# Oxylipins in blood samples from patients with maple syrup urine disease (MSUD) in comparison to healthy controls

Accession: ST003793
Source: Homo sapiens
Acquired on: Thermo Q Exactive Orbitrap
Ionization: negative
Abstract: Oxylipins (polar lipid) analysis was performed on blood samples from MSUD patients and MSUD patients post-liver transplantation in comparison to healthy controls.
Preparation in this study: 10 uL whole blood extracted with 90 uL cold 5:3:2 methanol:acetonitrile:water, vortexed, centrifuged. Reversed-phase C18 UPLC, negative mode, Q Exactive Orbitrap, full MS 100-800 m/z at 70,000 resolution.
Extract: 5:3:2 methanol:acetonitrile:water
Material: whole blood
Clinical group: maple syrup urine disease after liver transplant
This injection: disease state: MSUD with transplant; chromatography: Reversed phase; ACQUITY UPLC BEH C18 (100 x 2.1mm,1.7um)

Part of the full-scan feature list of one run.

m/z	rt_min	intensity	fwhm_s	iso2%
195.138	3.65	2.8e5	3	-
321.147	3.65	5.5e5	3	-
580.326	3.65	4.2e5	3	-
466.258	3.65	1.1e5	3	-
626.311	3.65	1.0e5	3	-
430.296	3.65	8.8e4	3	-
435.275	3.66	1.0e5	3	-
328.221	3.68	1.5e5	5	-
449.150	3.69	5.2e5	2	-
565.302	3.69	5.1e5	2	-
307.192	3.69	3.0e5	2	-
407.280	3.69	1.4e5	3	-
453.286	3.69	1.2e5	2	-
317.224	3.69	9.4e4	2	-
301.121	3.69	8.4e4	4	-
546.276	3.69	2.8e5	2	-
562.287	3.69	1.9e5	2	-
112.077	3.69	1.4e5	2	-
568.258	3.69	1.3e5	3	-
596.238	3.69	8.8e4	2	-
574.253	3.69	8.2e4	2	-
237.149	3.69	7.5e4	6	-
560.320	3.69	7.0e4	2	-
209.118	3.69	6.9e4	4	-
584.282	3.70	5.4e5	2	-
506.265	3.70	4.8e5	3	32
578.265	3.70	3.2e5	3	-
548.232	3.70	2.5e5	2	-
646.253	3.70	9.8e4	3	-
630.274	3.70	9.7e4	3	-
652.270	3.70	9.5e4	2	-
597.237	3.70	8.2e4	2	-
551.231	3.70	7.3e4	2	-
598.236	3.70	7.0e4	2	-
267.160	3.70	1.7e5	10	-
479.302	3.70	1.5e5	2	-
511.234	3.70	1.4e5	5	-
507.321	3.70	8.8e4	2	-
321.207	3.70	8.0e4	9	-
293.212	3.71	4.6e5	12	-
346.177	3.71	1.4e5	2	-
517.278	3.71	7.8e4	2	-
460.308	3.71	7.3e4	2	-
589.300	3.71	2.7e5	2	-
387.194	3.71	1.0e5	7	-
227.165	3.72	4.0e5	5	-
419.206	3.72	3.4e5	7	-
609.236	3.72	2.7e5	6	-
375.218	3.72	1.6e5	9	-
413.255	3.72	1.4e5	4	-
269.176	3.72	9.4e4	9	-
646.299	3.72	7.6e4	2	-
495.278	3.72	6.8e4	4	-
143.107	3.73	5.5e5	3	-
236.105	3.73	2.2e5	3	-
648.314	3.73	1.7e5	3	-
221.154	3.73	1.6e5	3	-
428.281	3.73	1.4e5	3	-
279.121	3.73	1.2e5	2	-
430.253	3.73	1.0e5	12	-
361.163	3.74	1.4e5	3	-
570.298	3.74	1.2e5	3	-
554.310	3.74	1.0e5	3	-
395.208	3.74	2.7e5	6	-
430.297	3.74	1.8e5	2	-
538.258	3.74	9.0e4	2	-
626.310	3.75	1.1e5	3	-
444.276	3.75	8.5e4	2	-
368.977	3.76	4.8e5	3	-
412.967	3.76	4.6e5	3	-
429.250	3.76	4.4e5	12	-
403.211	3.76	1.7e5	5	-
255.160	3.76	1.8e5	5	-
558.247	3.76	1.4e5	3	-
315.197	3.76	1.4e5	4	-
294.620	3.76	1.0e5	16	-
541.277	3.76	9.1e4	3	-
169.122	3.76	8.4e4	3	-
253.181	3.76	7.7e4	7	-
279.158	3.76	6.9e4	4	-
283.111	3.77	4.6e5	3	-
333.207	3.77	4.1e5	4	-
377.234	3.77	3.3e5	16	-
307.192	3.77	1.6e5	3	-
555.336	3.77	1.2e5	3	-
620.321	3.77	8.7e4	11	-
255.122	3.77	8.5e4	3	-
411.276	3.77	7.6e4	16	-
426.265	3.78	3.1e5	2	-
381.227	3.78	2.0e5	5	-
455.248	3.78	2.0e5	3	-
431.317	3.78	1.1e5	3	-
405.228	3.78	8.3e4	4	-
560.299	3.79	4.2e5	14	-
514.258	3.79	3.9e5	2	-
381.265	3.79	1.3e5	15	-
560.263	3.79	3.8e5	6	-
476.242	3.79	2.4e5	5	-
343.213	3.79	1.5e5	3	-
427.234	3.79	1.4e5	6	-
576.258	3.79	9.2e4	5	-
153.039	3.80	6.1e5	187	-
155.107	3.80	1.3e5	3	-
504.274	3.80	1.3e5	4	-
253.144	3.81	5.9e5	3	-
323.163	3.81	3.4e5	2	-
561.303	3.81	1.5e5	7	-
297.207	3.81	1.5e5	6	-
648.314	3.81	1.5e5	3	-
600.256	3.81	1.3e5	4	-
391.286	3.81	1.1e5	3	-
597.365	3.81	1.0e5	3	-
180.859	3.81	9.0e4	121	-
343.140	3.81	8.0e4	33	-
584.282	3.81	3.1e5	3	-
506.265	3.81	2.1e5	3	40
578.265	3.81	1.5e5	3	-
466.308	3.81	1.2e5	31	-
548.232	3.81	1.1e5	2	-
546.283	3.81	1.1e5	3	-
562.287	3.81	1.1e5	2	-
607.349	3.81	9.8e4	5	-
254.176	3.81	8.7e4	3	-
584.261	3.82	2.2e5	3	-
484.284	3.82	1.3e5	3	-
431.139	3.82	4.9e5	2	-
536.263	3.82	1.5e5	6	-
520.304	3.82	1.3e5	4	-
327.135	3.82	1.1e5	3	-
549.269	3.82	8.4e4	2	-
582.342	3.83	5.9e5	3	-
197.118	3.83	2.7e5	3	-
281.176	3.83	8.4e4	13	-
181.123	3.84	4.1e5	3	-
451.170	3.84	2.2e5	8	-
243.196	3.84	1.3e5	3	-
375.181	3.84	7.3e4	2	-
213.149	3.84	4.2e5	5	-
255.197	3.84	3.5e5	3	-
474.226	3.84	8.2e4	3	-
554.309	3.84	7.6e4	3	-
549.307	3.85	5.5e5	2	-
301.159	3.85	3.6e5	3	-
616.327	3.85	7.7e4	7	-
223.134	3.85	5.3e5	2	-
201.149	3.85	4.9e5	3	-
538.279	3.85	4.6e5	5	70
289.106	3.85	3.1e5	2	-
335.111	3.85	2.4e5	3	-
345.211	3.85	1.2e5	2	-
625.339	3.85	9.9e4	3	-
259.155	3.85	7.9e4	3	-
542.289	3.86	4.9e5	4	-
463.166	3.86	3.2e5	3	-
519.318	3.86	3.0e5	3	-
279.121	3.86	2.4e5	2	-
241.072	3.86	2.3e5	20	-
357.093	3.86	9.6e4	2	-
179.143	3.86	8.8e4	2	-
706.138	3.86	8.6e4	3	-
562.315	3.86	7.6e4	7	-
387.287	3.87	3.0e5	3	-
241.144	3.87	1.6e5	5	-
435.275	3.88	1.7e5	2	-
413.197	3.88	1.4e5	5	-
389.270	3.88	1.4e5	2	-
606.343	3.88	1.1e5	2	-
507.156	3.88	1.0e5	2	-
466.257	3.88	7.6e4	4	-
225.149	3.88	5.4e5	3	-
347.163	3.88	2.0e5	2	-
611.381	3.88	2.0e5	3	-
339.254	3.88	1.5e5	6	-
556.268	3.88	9.7e4	3	-
476.278	3.89	6.0e5	2	-
100.932	3.89	5.7e5	130	-
465.304	3.89	3.9e5	34	-
159.975	3.89	3.3e5	213	-
310.211	3.89	2.6e5	3	-
624.296	3.89	2.0e5	2	-
515.305	3.89	1.9e5	4	-
604.326	3.89	1.8e5	3	-
474.263	3.89	1.7e5	2	-
446.292	3.89	1.5e5	2	-
355.249	3.89	1.2e5	34	-
449.231	3.89	9.2e4	4	-
377.194	3.89	8.7e4	2	-
499.172	3.89	8.7e4	1	-
544.266	3.89	8.5e4	4	-
101.932	3.89	7.9e4	34	-
483.157	3.89	6.9e4	2	-
241.574	3.89	6.8e4	16	-
697.409	3.90	1.5e5	2	-
360.193	3.90	7.9e4	2	-
355.167	3.90	7.5e4	5	-
518.290	3.91	2.3e5	3	-
447.198	3.91	2.2e5	5	-
441.181	3.91	1.3e5	5	-
369.183	3.91	9.6e4	5	-
452.279	3.91	8.1e4	5	-
